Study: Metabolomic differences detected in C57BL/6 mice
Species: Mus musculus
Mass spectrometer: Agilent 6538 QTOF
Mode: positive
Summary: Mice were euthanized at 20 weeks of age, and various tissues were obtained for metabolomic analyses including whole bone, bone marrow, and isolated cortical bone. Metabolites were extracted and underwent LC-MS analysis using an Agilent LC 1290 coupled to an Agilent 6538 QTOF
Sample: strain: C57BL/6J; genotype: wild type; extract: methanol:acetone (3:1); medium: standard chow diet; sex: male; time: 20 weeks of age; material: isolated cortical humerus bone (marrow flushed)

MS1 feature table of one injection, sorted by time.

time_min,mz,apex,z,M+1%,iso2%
3.95,756.722,1.8e3,-,-,-
3.95,798.703,1.8e3,-,-,-
3.95,244.921,1.8e3,-,-,-
3.95,952.661,1.8e3,-,-,-
3.95,208.147,1.7e3,-,-,-
3.95,758.722,1.6e3,-,-,-
3.95,868.686,1.6e3,-,-,-
3.95,1004.666,1.3e3,-,-,-
3.95,1162.572,1.1e3,-,-,-
3.98,1209.716,4.6e3,1,86,42
3.98,436.856,3.5e3,-,-,-
3.98,304.116,3.4e3,-,-,-
3.98,520.815,2.8e3,-,-,-
3.98,808.740,2.7e3,1,54,-
3.98,646.759,2.7e3,-,-,-
3.98,724.768,2.4e3,-,-,-
3.98,454.824,2.2e3,-,-,-
3.98,562.797,2.0e3,-,-,-
3.98,792.758,2.0e3,-,-,-
3.98,698.771,2.0e3,-,-,-
3.98,860.749,1.8e3,-,-,-
3.98,824.712,1.8e3,-,-,-
3.98,960.687,1.7e3,-,-,-
3.98,782.734,1.6e3,-,-,-
3.98,1010.615,1.6e3,-,-,-
3.98,469.817,1.6e3,-,-,-
3.98,944.711,1.5e3,-,-,-
3.98,766.762,1.4e3,-,-,-
3.98,1018.649,1.2e3,-,-,-
4.00,244.148,6.4e3,-,-,-
4.00,135.102,4.4e3,-,-,-
4.00,615.863,4.0e3,-,-,-
4.00,539.262,3.0e3,-,-,-
4.00,808.730,3.0e3,1,49,-
4.00,384.844,2.7e3,-,-,-
4.00,740.744,2.6e3,-,-,-
4.00,504.843,2.4e3,-,-,-
4.00,688.741,2.1e3,-,-,-
4.00,131.161,2.1e3,-,-,-
4.00,672.762,2.0e3,-,-,-
4.00,876.727,1.9e3,-,-,-
4.00,606.774,1.9e3,-,-,-
4.00,800.710,1.9e3,-,-,-
4.00,866.698,1.8e3,-,-,-
4.00,893.705,1.7e3,-,-,-
4.00,976.661,1.7e3,-,-,-
4.00,692.827,1.6e3,-,-,-
4.00,826.711,1.6e3,-,-,-
4.00,1044.643,1.3e3,-,-,-
4.00,1002.663,1.3e3,-,-,-
4.02,658.835,4.9e3,-,-,-
4.02,555.232,4.6e3,-,-,-
4.02,607.871,3.5e3,-,-,-
4.02,642.865,3.4e3,-,-,-
4.02,629.880,3.1e3,-,-,-
4.02,312.009,3.1e3,-,-,-
4.02,478.838,2.4e3,-,-,-
4.02,161.101,2.1e3,-,-,-
4.02,620.905,1.9e3,-,-,-
4.02,936.685,1.7e3,-,-,-
4.02,556.856,1.6e3,-,-,-
4.02,986.695,1.6e3,1,99,-
4.02,1214.693,1.5e3,-,-,-
4.02,488.867,1.4e3,-,-,-
4.02,750.783,1.3e3,-,-,-
4.04,116.106,4.5e3,-,-,-
4.04,678.366,4.1e3,-,-,-
4.04,819.387,2.5e3,-,-,-
4.04,168.151,2.3e3,-,-,-
4.04,590.801,1.4e3,-,-,-
4.07,702.417,5.7e3,1,42,-
4.07,694.430,3.9e3,2,87,-
4.07,311.898,3.6e3,-,-,-
4.07,327.877,3.2e3,-,-,-
4.07,163.125,2.4e3,-,-,-
4.09,305.957,7.3e3,-,-,-
4.09,316.974,5.2e3,-,-,-
4.09,741.322,3.1e3,-,-,-
4.09,389.916,3.0e3,-,-,-
4.09,329.870,2.0e3,-,-,-
4.09,972.720,1.9e3,-,-,-
4.09,240.235,1.5e3,-,-,-
4.11,332.953,7.9e3,-,-,-
4.11,107.070,6.8e3,-,-,-
4.11,348.923,6.7e3,-,-,-
4.11,669.375,5.9e3,2,69,-
4.11,400.939,4.7e3,-,-,-
4.11,384.960,3.3e3,-,-,-
4.11,653.401,2.8e3,-,-,-
4.11,678.865,2.7e3,-,-,-
4.11,735.802,2.6e3,-,-,-
4.11,416.910,2.4e3,-,-,-
4.11,171.979,2.4e3,-,-,-
4.11,339.900,2.1e3,-,-,-
4.11,620.870,1.9e3,-,-,-
4.11,982.740,1.7e3,-,-,-
4.11,862.742,1.4e3,-,-,-
4.11,762.799,1.4e3,-,-,-
4.14,169.168,3.8e3,-,-,-
4.14,253.939,3.8e3,-,-,-
4.14,688.403,3.4e3,-,-,-
4.14,609.854,2.3e3,-,-,-
4.14,583.847,2.0e3,-,-,-
4.14,531.833,1.9e3,-,-,-
4.14,719.824,1.8e3,-,-,-
4.14,382.079,1.7e3,-,-,-
4.14,871.772,1.7e3,-,-,-
4.14,286.906,1.6e3,-,-,-
4.14,981.734,1.5e3,-,-,-
4.14,709.791,1.5e3,-,-,-
4.14,939.762,1.4e3,-,-,-
4.14,776.790,1.2e3,-,-,-
4.16,269.917,4.0e3,-,-,-
4.16,104.958,3.9e3,-,-,-
4.16,541.866,3.4e3,-,-,-
4.16,353.877,3.3e3,-,-,-
4.16,405.892,3.3e3,-,-,-
4.16,473.874,3.0e3,-,-,-
4.16,656.783,2.8e3,-,-,-
4.16,557.833,2.8e3,-,-,-
4.16,368.871,2.7e3,-,-,-
4.16,285.888,2.7e3,-,-,-
4.16,525.891,2.7e3,-,-,-
4.16,144.133,2.6e3,-,-,-
4.16,688.896,2.5e3,2,74,-
4.16,457.900,2.5e3,-,-,-
4.16,489.852,2.5e3,-,-,-
4.16,170.982,2.3e3,-,-,-
4.16,803.783,2.2e3,-,-,-
4.16,661.390,2.2e3,-,-,-
4.16,664.372,2.1e3,-,-,-
4.16,919.710,2.0e3,-,-,-
4.16,421.867,1.8e3,-,-,-
4.16,666.893,1.8e3,-,-,-
4.16,887.751,1.8e3,1,83,-
4.16,845.762,1.8e3,-,-,-
4.16,693.816,1.8e3,-,-,-
4.16,971.718,1.7e3,-,-,-
4.16,819.766,1.6e3,-,-,-
4.16,574.832,1.6e3,-,-,-
4.16,699.774,1.5e3,-,-,-
4.16,370.864,1.5e3,-,-,-
4.18,637.875,4.2e3,-,-,-
4.18,642.415,4.0e3,2,52,-
4.18,629.889,2.5e3,-,-,-
4.18,930.731,2.0e3,-,-,-
4.18,514.864,1.8e3,-,-,-
4.18,988.693,1.8e3,-,-,-
4.18,693.807,1.7e3,-,-,-
4.18,904.725,1.5e3,-,-,-
4.18,961.696,1.4e3,-,-,-
4.20,190.908,7.0e3,-,-,-
4.20,713.326,5.6e3,1,51,-
4.20,651.890,4.7e3,1,42,-
4.20,588.799,3.1e3,-,-,-
4.20,599.259,2.8e3,-,-,-
4.20,902.728,2.0e3,-,-,-
4.20,892.700,1.9e3,-,-,-
4.20,352.897,1.9e3,-,-,-
4.20,878.726,1.6e3,-,-,-
4.20,1055.683,1.5e3,1,87,-
4.20,726.773,1.5e3,-,-,-
4.20,802.788,1.4e3,-,-,-
4.20,506.838,1.4e3,-,-,-
4.23,672.356,6.5e3,2,67,-
4.23,394.869,5.7e3,-,-,-
4.23,641.922,5.0e3,-,-,-
4.23,462.855,5.0e3,-,-,-
4.23,680.851,4.9e3,-,-,-
4.23,124.920,4.8e3,-,-,-
4.23,478.830,4.3e3,-,-,-
4.23,446.879,3.6e3,-,-,-
4.23,546.815,3.5e3,-,-,-
4.23,614.802,3.4e3,-,-,-
4.23,1253.740,3.4e3,1,68,-
4.23,276.869,3.0e3,-,-,-
4.23,206.880,2.9e3,-,-,-
4.23,530.839,2.8e3,-,-,-
4.23,598.825,2.7e3,-,-,-
4.23,834.740,2.6e3,1,83,62
4.23,766.752,2.6e3,-,-,-
4.23,326.883,2.5e3,-,-,-
4.23,342.856,2.5e3,-,-,-
4.23,494.806,2.2e3,-,-,-
4.23,751.784,2.1e3,-,-,-
4.23,850.719,2.0e3,-,-,-
4.23,918.705,1.8e3,-,-,-
4.23,131.157,1.8e3,-,-,-
4.23,886.752,1.7e3,-,-,-
4.23,291.858,1.6e3,-,-,-
4.23,913.757,1.6e3,-,-,-
4.23,860.758,1.5e3,-,-,-
4.23,558.852,1.5e3,-,-,-
4.25,410.840,3.8e3,-,-,-
4.25,716.441,3.0e3,-,-,-
4.25,260.892,2.6e3,-,-,-
4.25,171.182,2.5e3,-,-,-
4.25,792.758,2.4e3,-,-,-
4.25,664.874,2.1e3,-,-,-
4.25,928.740,1.4e3,-,-,-
4.27,141.134,6.5e3,-,-,-
4.27,724.431,5.1e3,2,70,-
4.27,178.140,4.2e3,-,-,-
4.29,232.149,6.0e3,-,-,-
4.29,116.102,5.9e3,-,-,-
4.29,312.033,5.7e3,-,-,-
4.29,413.070,5.5e3,-,-,-
4.29,223.171,4.5e3,-,-,-
4.29,354.977,4.3e3,-,-,-
4.29,320.139,3.2e3,-,-,-
4.29,262.157,2.4e3,-,-,-
4.29,218.170,2.2e3,-,-,-
4.32,360.232,7.3e3,-,-,-
4.32,339.003,5.0e3,-,-,-
4.32,382.276,4.9e3,-,-,-
4.32,323.033,4.4e3,-,-,-
4.32,260.139,3.9e3,-,-,-
4.32,146.056,3.9e3,-,-,-
4.32,155.124,3.8e3,-,-,-
4.32,710.412,3.7e3,2,69,-
4.32,407.014,3.3e3,-,-,-
4.32,144.079,3.3e3,-,-,-
4.32,265.031,3.0e3,-,-,-
4.32,700.869,2.5e3,-,-,-
4.32,422.989,2.4e3,-,-,-
4.32,189.072,2.4e3,-,-,-
4.32,276.134,1.9e3,-,-,-
4.32,666.893,1.9e3,-,-,-
4.32,626.951,1.5e3,-,-,-
4.32,391.043,1.4e3,-,-,-
4.34,699.369,7.3e3,2,77,-
4.34,326.210,4.9e3,-,-,-
4.34,408.193,4.5e3,-,-,-
4.34,249.058,3.8e3,-,-,-
4.34,257.990,2.6e3,-,-,-
4.34,361.990,2.3e3,-,-,-
4.34,863.415,2.0e3,-,-,-
4.34,688.905,1.9e3,2,93,-
4.34,216.115,1.8e3,-,-,-
4.34,159.090,1.7e3,-,-,-
4.34,248.181,1.6e3,-,-,-
4.36,370.175,6.1e3,2,51,-
4.36,555.232,4.9e3,-,-,-
4.36,364.164,3.4e3,-,-,-
4.36,785.344,2.5e3,-,-,-
4.36,769.374,1.5e3,-,-,-
4.36,253.945,1.5e3,-,-,-
4.36,346.018,1.4e3,-,-,-
4.36,277.100,1.4e3,-,-,-
4.38,724.459,7.8e3,1,51,-
4.38,659.889,5.7e3,-,-,-
4.38,702.859,4.4e3,-,-,-
4.38,651.899,3.5e3,-,-,-
4.38,452.217,3.1e3,-,-,-
4.38,524.233,2.4e3,-,-,-
4.38,286.906,2.0e3,-,-,-
4.38,333.950,1.9e3,-,-,-
4.41,362.685,7.8e3,2,29,-
4.41,480.247,6.0e3,1,27,-
4.41,178.020,3.1e3,-,-,-
4.41,149.991,2.8e3,-,-,-
4.41,495.920,2.4e3,-,-,-
4.41,334.949,2.3e3,-,-,-
4.41,447.916,1.9e3,3,68,-
4.41,564.919,1.6e3,-,-,-
4.41,404.254,1.5e3,-,-,-
4.41,311.898,1.3e3,-,-,-
4.43,348.923,6.6e3,-,-,-
4.43,694.375,5.0e3,-,-,-
4.43,539.262,3.6e3,-,-,-
4.43,417.926,2.5e3,-,-,-
4.43,746.444,2.5e3,-,-,-
4.43,433.902,1.6e3,-,-,-
4.43,610.971,1.1e3,-,-,-
4.45,172.130,5.8e3,-,-,-
4.45,463.970,4.5e3,-,-,-
4.45,647.440,4.4e3,2,81,-
4.45,757.353,4.1e3,-,-,-
4.45,170.982,2.6e3,-,-,-
4.45,454.164,2.6e3,-,-,-
4.45,741.378,2.5e3,-,-,-
4.45,227.158,1.9e3,-,-,-
4.45,481.940,1.8e3,-,-,-
4.45,186.960,1.5e3,-,-,-
4.45,710.922,1.3e3,-,-,-
4.45,465.965,1.1e3,-,-,-
4.48,464.278,6.0e3,-,-,-
4.48,479.942,4.7e3,-,-,-
4.48,171.979,3.7e3,-,-,-
4.48,442.588,3.1e3,3,96,-
4.48,240.235,3.0e3,-,-,-
4.48,686.388,3.0e3,2,94,-
4.48,374.934,2.9e3,-,-,-
4.48,266.068,2.9e3,-,-,-
4.48,738.455,2.7e3,1,67,-
4.48,350.920,2.2e3,-,-,-
4.48,392.902,1.9e3,-,-,-
4.48,730.472,1.3e3,-,-,-
4.48,128.014,1.2e3,-,-,-
4.50,692.369,5.6e3,-,-,-
4.50,114.062,5.1e3,-,-,-
4.50,691.390,4.2e3,-,-,-
4.50,301.049,2.6e3,-,-,-
4.50,508.303,2.3e3,-,-,-
4.50,401.950,2.0e3,-,-,-
4.50,448.048,1.6e3,-,-,-
4.50,376.937,1.4e3,-,-,-
4.50,470.028,1.4e3,-,-,-
4.50,518.152,1.1e3,-,-,-
4.52,692.882,2.4e3,-,-,-
4.52,137.958,1.8e3,-,-,-
4.52,376.930,1.6e3,-,-,-
4.52,396.966,1.5e3,-,-,-
4.52,749.516,1.3e3,-,-,-
4.52,388.133,1.2e3,-,-,-
4.54,713.400,3.9e3,2,66,-
4.54,724.937,2.7e3,-,-,-
4.54,390.906,2.6e3,-,-,-
4.54,583.285,2.1e3,-,-,-
4.54,597.268,1.5e3,-,-,-
4.54,254.244,1.3e3,-,-,-
4.57,107.045,8.4e3,-,-,-
4.57,687.929,2.3e3,2,67,-
4.57,270.929,1.5e3,-,-,-
4.57,370.235,1.1e3,-,-,-
4.59,131.046,4.5e3,-,-,-
4.59,373.205,4.1e3,2,53,-
4.59,600.383,2.5e3,-,-,-
4.59,227.042,2.0e3,-,-,-
4.59,328.891,2.0e3,-,-,-
4.59,149.055,1.9e3,-,-,-
4.59,681.422,1.8e3,-,-,-
4.59,381.719,1.7e3,-,-,-
4.59,355.908,1.4e3,-,-,-
4.59,457.729,1.4e3,-,-,-
4.59,382.079,1.4e3,-,-,-
4.59,891.465,1.1e3,-,-,-
4.61,679.916,8.7e3,2,79,-
4.61,740.451,7.5e3,1,35,-
4.61,768.487,5.8e3,1,44,-
4.61,441.323,5.5e3,-,-,-
4.61,217.097,5.0e3,-,-,-
4.61,129.098,3.6e3,-,-,-
4.61,126.124,3.4e3,-,-,-
4.61,243.915,1.5e3,-,-,-
4.61,213.144,1.5e3,-,-,-
4.61,282.271,1.4e3,-,-,-
4.61,238.223,1.2e3,-,-,-
4.61,230.150,1.2e3,-,-,-
4.63,457.268,7.6e3,3,77,-
4.63,585.369,6.6e3,1,42,-
4.63,214.222,4.3e3,-,-,-
4.63,268.268,2.3e3,-,-,-
4.63,717.391,2.1e3,-,-,-
4.63,458.287,1.7e3,-,-,-
4.63,156.135,1.6e3,-,-,-
4.63,697.476,1.5e3,-,-,-
4.63,530.271,1.5e3,-,-,-
4.63,343.126,1.2e3,-,-,-
4.66,693.935,3.6e3,2,91,-
4.66,290.120,3.2e3,-,-,-
4.66,669.446,3.0e3,-,-,-
4.66,357.143,2.4e3,-,-,-
4.66,143.149,2.1e3,-,-,-
4.66,711.868,1.9e3,-,-,-
4.66,462.922,1.8e3,-,-,-
4.66,760.966,1.8e3,-,-,-
4.66,227.939,1.8e3,-,-,-
4.66,663.413,1.8e3,-,-,-
4.66,301.870,1.6e3,-,-,-
4.66,303.868,1.3e3,-,-,-
4.66,199.125,1.1e3,-,-,-
4.68,521.331,7.8e3,-,-,-
4.68,121.086,5.3e3,-,-,-
4.68,174.143,4.9e3,-,-,-
4.68,201.226,3.8e3,-,-,-
4.68,703.385,3.7e3,-,-,-
4.68,711.377,3.6e3,-,-,-
4.68,145.166,3.4e3,-,-,-
4.68,366.104,3.2e3,-,-,-
4.68,307.254,3.1e3,-,-,-
4.68,523.326,2.7e3,-,-,-
4.68,752.986,2.4e3,2,51,-
4.68,708.402,2.1e3,2,86,-
4.68,186.195,2.1e3,-,-,-
4.68,105.107,1.3e3,-,-,-
4.68,746.947,1.3e3,-,-,-
4.68,262.129,1.2e3,-,-,-
4.70,317.153,3.6e3,-,-,-
4.70,285.900,2.4e3,-,-,-
4.70,785.402,2.4e3,-,-,-
4.70,643.367,1.8e3,-,-,-
4.70,245.133,1.6e3,-,-,-
4.70,465.342,1.6e3,-,-,-
4.70,149.110,1.5e3,-,-,-
4.70,312.919,1.4e3,-,-,-
4.70,750.002,1.3e3,-,-,-
4.70,343.854,1.1e3,-,-,-
4.73,173.199,6.8e3,-,-,-
4.73,229.149,5.4e3,-,-,-
